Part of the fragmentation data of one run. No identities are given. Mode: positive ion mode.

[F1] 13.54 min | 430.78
[81.15,341]
[95.18,440]
[97.20,180]
[109.21,332]
[123.24,230]
[137.27,217]
[167.24,315]
[201.35,469]
[215.38,183]
[303.57,178]
[321.60,288]
[331.59,548]
[335.63,780]
[345.62,249]
[349.62,468]
[363.65,490]
[381.68,1000]
[413.74,200]

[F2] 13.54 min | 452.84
[71.16,40]
[73.10,57]
[89.15,560]
[133.22,455]
[151.25,50]
[177.29,93]
[195.32,53]
[239.39,1000]
[240.39,78]
[407.74,87]

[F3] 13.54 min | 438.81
[71.16,58]
[89.15,613]
[130.22,60]
[133.22,466]
[151.25,48]
[177.29,97]
[195.32,42]
[239.39,1000]
[240.39,88]
[421.77,311]
[422.77,60]

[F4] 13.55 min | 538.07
[173.55,57]
[281.57,339]
[282.56,1000]
[283.56,218]
[299.60,368]
[300.61,70]
[537.87,75]
[538.07,295]

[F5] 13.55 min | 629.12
[87.13,56]
[89.15,1000]
[90.15,45]
[130.22,47]
[133.22,969]
[177.29,309]
[221.36,58]
[327.53,53]
[371.60,58]
[415.67,982]
[416.67,198]
[629.12,418]

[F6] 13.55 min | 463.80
[70.90,50]
[81.15,61]
[89.15,52]
[95.18,87]
[109.21,93]
[121.22,75]
[135.25,52]
[171.31,67]
[173.54,90]
[173.55,138]
[187.28,87]
[221.37,52]
[261.39,79]
[431.74,56]
[445.81,52]
[463.76,274]
[463.80,1000]
[463.83,82]

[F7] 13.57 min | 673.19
[87.13,91]
[89.15,1000]
[90.15,43]
[130.22,109]
[131.20,43]
[133.22,957]
[134.22,59]
[173.54,103]
[177.29,297]
[221.36,73]
[283.46,47]
[415.67,47]
[459.74,833]
[460.74,221]
[673.19,440]

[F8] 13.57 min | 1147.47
[173.50,97]
[173.52,96]
[173.53,187]
[173.54,1000]
[173.55,144]
[285.29,174]
[299.36,206]
[355.42,324]
[356.42,168]
[359.38,242]
[360.38,119]
[371.47,216]
[372.47,157]
[429.52,204]
[430.51,129]
[509.22,102]
[689.98,101]
[932.39,100]

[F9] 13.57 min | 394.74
[71.16,78]
[85.19,54]
[89.15,656]
[107.18,50]
[130.22,60]
[133.22,331]
[151.25,72]
[177.29,80]
[195.32,1000]
[196.32,65]
[377.70,294]
[378.70,63]

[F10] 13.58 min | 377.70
[71.16,286]
[73.10,122]
[85.19,160]
[87.13,72]
[89.15,1000]
[107.18,66]
[117.17,155]
[133.22,489]
[151.25,230]
[173.55,70]
[177.29,70]
[179.27,147]
[195.32,669]
[213.40,82]
[227.43,157]
[333.63,57]
[345.62,77]
[377.70,63]

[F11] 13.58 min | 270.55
[57.13,200]
[71.16,251]
[78.05,29]
[82.21,27]
[106.52,27]
[107.84,29]
[133.23,26]
[146.85,46]
[146.86,38]
[158.31,260]
[173.54,56]
[230.48,87]
[253.37,35]
[263.48,28]
[270.37,29]
[270.49,40]
[270.55,1000]
[270.58,396]

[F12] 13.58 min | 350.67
[71.16,247]
[85.19,161]
[89.15,975]
[107.18,49]
[130.22,107]
[133.22,274]
[151.25,1000]
[152.25,46]
[333.63,369]
[334.63,69]

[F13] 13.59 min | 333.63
[71.16,298]
[85.19,188]
[89.15,1000]
[107.18,49]
[130.22,51]
[133.22,212]
[151.25,513]
[173.54,52]

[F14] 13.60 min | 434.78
[71.16,50]
[81.15,45]
[121.22,48]
[139.25,85]
[143.21,73]
[173.54,58]
[217.36,55]
[229.37,64]
[243.40,1000]
[244.40,113]
[273.44,230]
[285.49,145]
[299.52,65]

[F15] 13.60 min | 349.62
[71.16,198]
[85.19,136]
[89.15,812]
[107.18,57]
[130.22,99]
[133.22,201]
[151.25,1000]
[173.54,190]
[333.63,344]
[349.62,89]

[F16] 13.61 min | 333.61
[71.16,260]
[85.19,184]
[89.15,1000]
[107.18,54]
[130.22,71]
[133.22,225]
[151.25,538]
[165.22,42]
[333.61,57]

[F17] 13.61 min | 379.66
[71.16,97]
[89.15,393]
[133.22,254]
[151.25,75]
[173.54,94]
[173.55,226]
[195.32,845]
[249.43,81]
[263.46,404]
[264.47,108]
[277.49,79]
[319.58,476]
[320.58,100]
[338.68,78]
[347.60,1000]
[348.61,232]
[363.67,123]
[379.66,78]

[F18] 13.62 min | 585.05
[89.15,617]
[130.22,62]
[133.22,647]
[177.29,238]
[221.36,44]
[283.46,47]
[371.60,1000]
[372.60,199]
[585.05,270]

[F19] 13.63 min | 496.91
[83.17,43]
[89.15,1000]
[90.15,168]
[107.19,41]
[109.21,56]
[133.22,685]
[134.22,165]
[173.54,138]
[177.29,206]
[178.29,75]
[195.32,48]
[239.39,52]
[283.46,958]
[284.46,667]
[285.46,134]
[327.53,44]
[480.87,62]

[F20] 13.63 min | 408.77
[89.15,452]
[117.17,53]
[133.22,269]
[151.25,42]
[177.29,61]
[195.32,1000]
[196.32,57]
[363.67,46]

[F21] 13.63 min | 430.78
[67.12,116]
[81.15,274]
[95.18,297]
[109.21,499]
[123.24,314]
[173.29,176]
[303.57,166]
[313.56,113]
[321.60,214]
[331.59,604]
[335.63,412]
[349.62,1000]
[350.62,192]
[363.65,184]
[367.65,118]
[381.68,956]
[382.68,202]
[413.74,157]

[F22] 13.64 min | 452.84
[89.15,540]
[133.22,415]
[151.25,41]
[177.29,78]
[195.32,42]
[239.39,1000]
[240.39,97]

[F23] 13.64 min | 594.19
[309.63,325]
[310.62,1000]
[311.62,226]
[327.66,306]
[328.67,87]
[594.19,359]

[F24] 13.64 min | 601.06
[87.13,51]
[89.15,1000]
[95.18,46]
[130.22,102]
[133.22,859]
[134.22,66]
[135.25,50]
[173.54,250]
[177.29,292]
[221.36,58]
[283.45,43]
[309.59,50]
[371.60,73]
[415.67,749]
[416.67,157]
[584.02,71]
[601.02,65]
[601.06,278]

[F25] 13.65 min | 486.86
[69.14,256]
[83.17,249]
[95.18,212]
[97.20,255]
[109.21,225]
[121.22,237]
[123.20,222]
[173.54,1000]
[193.31,214]
[359.65,190]
[377.68,192]
[387.67,719]
[388.68,318]
[405.70,196]
[419.73,633]
[420.74,274]
[437.76,206]
[451.79,227]

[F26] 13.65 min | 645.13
[87.13,67]
[89.15,1000]
[99.08,185]
[133.22,897]
[146.84,85]
[146.85,84]
[146.86,61]
[173.54,79]
[173.55,84]
[177.29,324]
[221.36,83]
[309.59,80]
[347.56,61]
[459.74,748]
[460.74,138]
[628.09,127]
[645.13,458]
[645.25,62]

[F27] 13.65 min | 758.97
[114.19,192]
[167.22,147]
[173.54,349]
[173.55,266]
[190.26,91]
[225.27,165]
[239.33,311]
[285.29,88]
[299.36,1000]
[300.36,122]
[322.40,150]
[355.42,264]
[359.38,326]
[360.39,88]
[415.45,94]
[429.51,250]
[503.61,142]
[504.61,179]

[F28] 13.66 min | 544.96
[93.16,219]
[95.18,155]
[97.20,141]
[99.93,154]
[107.19,208]
[112.02,141]
[121.22,236]
[123.24,230]
[135.25,226]
[149.24,149]
[151.26,162]
[173.54,1000]
[189.30,162]
[203.33,153]
[231.39,204]
[299.52,177]
[313.55,144]
[497.82,194]

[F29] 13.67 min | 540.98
[89.15,770]
[130.22,76]
[133.22,701]
[134.22,47]
[177.29,181]
[239.39,46]
[283.46,48]
[327.53,1000]
[328.53,199]
[540.98,169]

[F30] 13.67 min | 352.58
[71.16,42]
[81.15,46]
[89.15,84]
[111.15,121]
[133.22,69]
[173.54,83]
[173.55,49]
[195.32,42]
[242.52,222]
[292.50,256]
[294.17,34]
[310.52,140]
[335.59,59]
[335.61,66]
[338.55,293]
[339.55,47]
[352.58,1000]
[352.67,92]

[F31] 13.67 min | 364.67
[71.16,151]
[73.10,779]
[85.19,91]
[89.15,683]
[107.18,43]
[117.17,40]
[130.22,63]
[133.22,170]
[151.25,1000]
[152.25,49]
[173.54,64]
[179.27,91]
[319.60,215]
[320.61,51]
[347.62,68]

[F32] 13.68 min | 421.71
[81.15,25]
[87.13,98]
[89.15,127]
[95.14,23]
[95.18,37]
[109.21,43]
[123.24,31]
[127.24,23]
[133.22,67]
[169.25,40]
[171.31,25]
[173.27,22]
[173.54,122]
[195.32,125]
[209.31,29]
[239.39,73]
[377.70,23]
[421.71,1000]

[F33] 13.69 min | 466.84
[81.15,68]
[85.19,60]
[87.13,766]
[89.15,454]
[95.18,102]
[97.20,70]
[109.21,106]
[133.22,458]
[135.25,74]
[173.54,241]
[177.29,61]
[211.42,71]
[239.39,1000]
[253.38,175]
[385.56,90]
[417.75,63]
[466.78,167]
[466.87,191]

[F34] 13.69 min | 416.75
[81.15,115]
[83.17,92]
[95.18,117]
[109.21,97]
[113.17,96]
[173.54,173]
[289.54,83]
[307.57,352]
[317.56,397]
[318.57,88]
[335.59,946]
[336.60,149]
[349.62,108]
[353.62,1000]
[354.62,164]
[367.65,513]
[368.65,120]
[399.71,61]

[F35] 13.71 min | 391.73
[71.16,41]
[87.13,63]
[89.15,773]
[107.18,57]
[130.22,73]
[133.22,452]
[149.17,55]
[151.25,88]
[173.54,74]
[177.29,92]
[195.32,1000]
[196.32,70]

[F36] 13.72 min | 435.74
[87.13,82]
[89.15,396]
[97.20,29]
[133.22,309]
[149.17,32]
[151.25,31]
[157.28,28]
[173.54,117]
[173.55,28]
[177.29,59]
[195.32,158]
[230.37,28]
[239.39,376]
[240.39,30]
[269.51,35]
[385.69,34]
[435.74,1000]
[435.78,54]

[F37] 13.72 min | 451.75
[89.15,453]
[133.22,385]
[151.25,45]
[177.29,67]
[239.39,1000]
[451.75,121]

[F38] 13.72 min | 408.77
[89.15,390]
[130.22,41]
[133.22,268]
[151.25,52]
[177.29,54]
[195.32,1000]
[196.32,71]

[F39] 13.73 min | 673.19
[87.13,72]
[89.15,1000]
[131.20,44]
[133.22,968]
[134.22,58]
[173.54,57]
[177.29,270]
[221.36,51]
[459.74,687]
[460.74,183]
[673.19,454]

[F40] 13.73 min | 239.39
[73.78,57]
[82.58,52]
[87.83,63]
[89.15,1000]
[133.22,302]
[146.85,70]
[146.85,103]
[146.86,72]
[173.55,111]
[177.29,72]
[226.31,63]
[239.39,87]

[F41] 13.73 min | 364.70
[89.15,671]
[90.15,140]
[95.18,75]
[130.22,63]
[133.22,76]
[134.22,50]
[151.25,1000]
[152.25,399]
[173.55,43]
[333.61,46]

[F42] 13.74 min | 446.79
[81.15,145]
[121.22,288]
[139.25,390]
[149.28,135]
[153.28,122]
[163.31,244]
[171.31,129]
[181.34,172]
[189.30,132]
[203.33,215]
[217.36,1000]
[231.39,394]
[245.42,461]
[259.45,826]
[273.48,140]
[415.72,567]
[416.72,125]
[429.75,145]

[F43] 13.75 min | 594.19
[173.54,64]
[309.63,316]
[310.62,1000]
[311.62,222]
[327.66,295]
[328.67,78]
[594.19,293]

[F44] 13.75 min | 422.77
[85.19,50]
[87.13,1000]
[89.15,154]
[95.18,49]
[109.21,59]
[133.22,66]
[195.32,348]
[405.72,43]
[422.72,64]

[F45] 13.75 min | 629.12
[87.13,55]
[89.15,878]
[130.22,103]
[133.22,945]
[134.22,52]
[173.54,79]
[177.29,295]
[221.36,52]
[327.53,42]
[371.60,44]
[415.67,1000]
[416.67,198]
[629.12,497]

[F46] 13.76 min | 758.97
[149.19,244]
[167.22,157]
[173.53,330]
[173.55,493]
[221.30,194]
[225.27,224]
[239.33,202]
[281.33,258]
[299.36,1000]
[300.36,289]
[355.42,202]
[359.38,357]
[360.39,173]
[415.45,255]
[429.52,249]
[503.61,360]
[504.61,179]
[758.97,153]

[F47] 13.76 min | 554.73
[73.12,65]
[91.15,102]
[114.19,229]
[223.28,683]
[224.29,125]
[225.27,188]
[264.35,64]
[285.29,319]
[286.29,87]
[297.38,93]
[299.36,367]
[300.36,99]
[322.40,51]
[355.42,1000]
[356.42,416]
[371.47,746]
[372.47,389]
[373.45,92]

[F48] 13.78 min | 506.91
[81.15,122]
[89.15,97]
[109.21,100]
[110.21,95]
[137.23,112]
[171.27,290]
[173.55,317]
[176.29,98]
[215.34,1000]
[216.35,102]
[303.48,333]
[305.76,98]
[355.64,731]
[356.64,242]
[457.78,95]
[471.85,113]
[506.85,297]
[506.89,128]

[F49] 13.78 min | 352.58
[89.15,39]
[173.54,26]
[195.32,31]
[292.50,384]
[293.50,57]
[310.52,125]
[338.55,662]
[339.55,137]
[352.58,1000]
[352.60,28]

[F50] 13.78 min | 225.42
[59.00,60]
[99.06,168]
[100.07,232]
[100.21,154]
[114.08,172]
[115.08,54]
[117.09,277]
[118.10,1000]
[140.13,260]
[141.14,578]
[142.10,61]
[143.26,69]
[144.10,262]
[162.13,521]
[173.54,114]
[185.17,296]
[225.35,50]
[225.42,479]

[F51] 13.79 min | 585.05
[87.13,41]
[89.15,918]
[130.22,86]
[133.22,837]
[134.22,52]
[177.29,255]
[221.36,45]
[283.46,56]
[327.53,56]
[371.60,1000]
[372.60,209]
[568.01,49]
[585.05,290]

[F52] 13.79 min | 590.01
[77.43,37]
[79.22,33]
[83.17,50]
[86.57,31]
[86.87,34]
[109.21,38]
[112.58,33]
[129.94,37]
[135.21,45]
[163.27,34]
[173.54,292]
[195.32,65]
[245.76,34]
[291.05,36]
[362.21,40]
[496.98,38]
[590.01,1000]
[590.13,47]

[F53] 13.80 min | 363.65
[89.15,289]
[133.22,56]
[133.23,43]
[151.25,444]
[191.33,61]
[303.57,198]
[331.59,1000]
[332.60,222]
[363.65,112]

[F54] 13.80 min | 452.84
[89.15,431]
[130.22,46]
[133.22,382]
[151.25,46]
[177.29,64]
[195.32,41]
[239.39,1000]
[240.39,89]

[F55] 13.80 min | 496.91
[89.15,589]
[133.22,482]
[177.29,158]
[195.32,45]
[283.46,1000]
[284.46,153]
[479.87,43]
[496.91,64]

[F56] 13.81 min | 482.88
[89.15,636]
[133.22,456]
[177.29,148]
[239.39,43]
[283.46,1000]
[284.46,132]
[465.84,54]
[482.88,48]

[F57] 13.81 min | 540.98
[89.15,817]
[130.22,73]
[133.22,846]
[134.22,57]
[177.29,192]
[239.39,50]
[283.46,57]
[327.53,1000]
[328.53,183]
[523.94,42]
[540.98,144]

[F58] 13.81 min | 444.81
[81.15,226]
[83.17,173]
[95.18,357]
[109.21,347]
[123.24,205]
[215.38,362]
[229.41,148]
[327.59,142]
[335.63,224]
[345.62,443]
[349.66,525]
[359.65,200]
[363.65,402]
[367.68,136]
[377.68,386]
[395.71,1000]
[396.71,214]
[427.77,200]

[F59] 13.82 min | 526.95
[89.15,802]
[133.22,752]
[134.22,54]
[177.29,185]
[221.36,41]
[239.39,44]
[283.46,70]
[327.53,1000]
[328.53,215]
[509.91,46]
[526.95,129]

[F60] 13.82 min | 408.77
[89.15,449]
[130.22,48]
[133.22,289]
[151.25,52]
[177.29,56]
[195.32,1000]
[196.32,64]

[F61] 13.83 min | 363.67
[89.15,517]
[130.22,69]
[133.22,126]
[151.25,1000]
[173.55,48]
[195.32,42]
[303.57,145]
[331.59,717]
[332.60,163]
[363.65,77]

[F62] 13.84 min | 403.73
[105.14,84]
[147.24,143]
[148.22,1000]
[149.23,58]
[165.27,404]
[173.54,64]
[281.57,243]
[282.56,117]
[282.58,44]
[403.73,196]

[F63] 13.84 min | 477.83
[80.52,57]
[84.13,62]
[109.21,68]
[118.40,64]
[121.22,61]
[123.24,62]
[169.06,57]
[173.55,233]
[199.33,73]
[201.29,57]
[201.31,172]
[202.45,59]
[219.80,65]
[239.39,62]
[368.02,63]
[471.65,60]
[477.79,524]
[477.83,1000]

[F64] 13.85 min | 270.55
[56.21,48]
[63.24,46]
[67.20,43]
[83.74,42]
[84.14,42]
[84.72,52]
[89.55,47]
[102.19,58]
[173.53,48]
[173.54,163]
[173.55,256]
[173.55,79]
[230.48,68]
[243.82,40]
[253.37,50]
[270.55,1000]
[270.58,736]

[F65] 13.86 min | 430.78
[81.15,368]
[83.17,189]
[95.18,456]
[109.21,336]
[121.22,228]
[123.24,246]
[257.43,202]
[269.44,212]
[303.57,479]
[321.60,262]
[331.59,669]
[335.63,713]
[336.63,195]
[349.62,1000]
[363.65,301]
[367.65,521]
[381.68,924]
[382.68,136]

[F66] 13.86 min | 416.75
[95.18,237]
[109.21,233]
[111.15,138]
[135.25,133]
[169.25,204]
[173.54,127]
[173.55,215]
[213.32,914]
[240.91,71]
[279.54,163]
[307.57,282]
[317.56,516]
[335.59,906]
[349.62,143]
[353.62,1000]
[354.62,145]
[367.65,523]
[368.65,116]

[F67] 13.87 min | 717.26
[85.19,85]
[87.13,80]
[89.15,1000]
[97.20,88]
[117.21,70]
[130.22,79]
[131.20,59]
[133.22,766]
[173.54,203]
[173.55,143]
[177.29,338]
[178.29,61]
[221.36,117]
[503.81,417]
[504.81,147]
[700.22,212]
[701.23,138]
[717.27,667]

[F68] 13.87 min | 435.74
[71.16,32]
[87.13,77]
[89.15,515]
[107.19,30]
[109.21,40]
[121.22,30]
[123.24,27]
[133.22,310]
[151.25,54]
[171.31,62]
[173.54,187]
[177.29,42]
[195.32,133]
[239.39,476]
[240.39,32]
[269.51,96]
[435.69,34]
[435.74,1000]

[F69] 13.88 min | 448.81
[135.25,57]
[153.28,48]
[157.24,40]
[173.54,104]
[229.37,63]
[231.39,61]
[243.40,77]
[257.43,1000]
[258.43,91]
[287.47,209]
[288.47,42]

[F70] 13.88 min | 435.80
[69.14,50]
[87.13,178]
[89.15,1000]
[95.18,54]
[107.19,52]
[123.24,48]
[133.22,607]
[151.25,61]
[171.31,68]
[173.54,166]
[175.27,50]
[177.29,82]
[195.32,285]
[239.39,789]
[240.39,63]
[269.51,147]
[435.74,670]

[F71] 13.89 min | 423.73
[89.15,474]
[109.21,38]
[130.22,46]
[133.22,360]
[173.54,123]
[177.29,66]
[195.32,131]
[239.39,891]
[407.74,80]
[423.62,160]
[423.73,1000]

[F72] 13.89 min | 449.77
[69.14,18]
[71.16,18]
[95.18,14]
[109.21,16]
[121.22,14]
[141.27,39]
[149.17,19]
[157.24,14]
[173.54,71]
[241.46,259]
[243.40,13]
[244.40,18]
[255.48,18]
[257.43,31]
[258.43,36]
[369.05,13]
[449.77,1000]
[449.80,47]

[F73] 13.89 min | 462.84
[71.16,282]
[81.15,647]
[83.17,292]
[91.14,272]
[95.18,275]
[109.21,277]
[121.22,362]
[146.85,307]
[147.26,282]
[171.27,1000]
[173.54,475]
[183.32,613]
[215.34,385]
[227.39,482]
[259.41,517]
[427.74,323]
[431.74,269]
[462.79,300]

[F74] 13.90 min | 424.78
[89.15,467]
[130.21,43]
[133.22,505]
[151.25,68]
[177.29,88]
[195.32,119]
[239.39,1000]
[240.39,99]
[407.74,101]
[424.62,45]
[424.73,90]

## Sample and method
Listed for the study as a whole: Synechococcus, environmental samples
Instrument: Orbitrap ID-X
Study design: Interlaboratory comparison of LC-MS analysis of marine dissolved organic matter and algal extracts. Samples include algal extracts (A), a mixture (M), and dilutions/mixtures thereof, with blanks and QC mixes measured in triplicate in positive mode.
Extract: PPL solid-phase extraction
Method: Orbitrap ID-X, positive mode, MS2
Material: marine dissolved organic matter
Dataset: DOM Interlab-LCMS 2021 - lab13
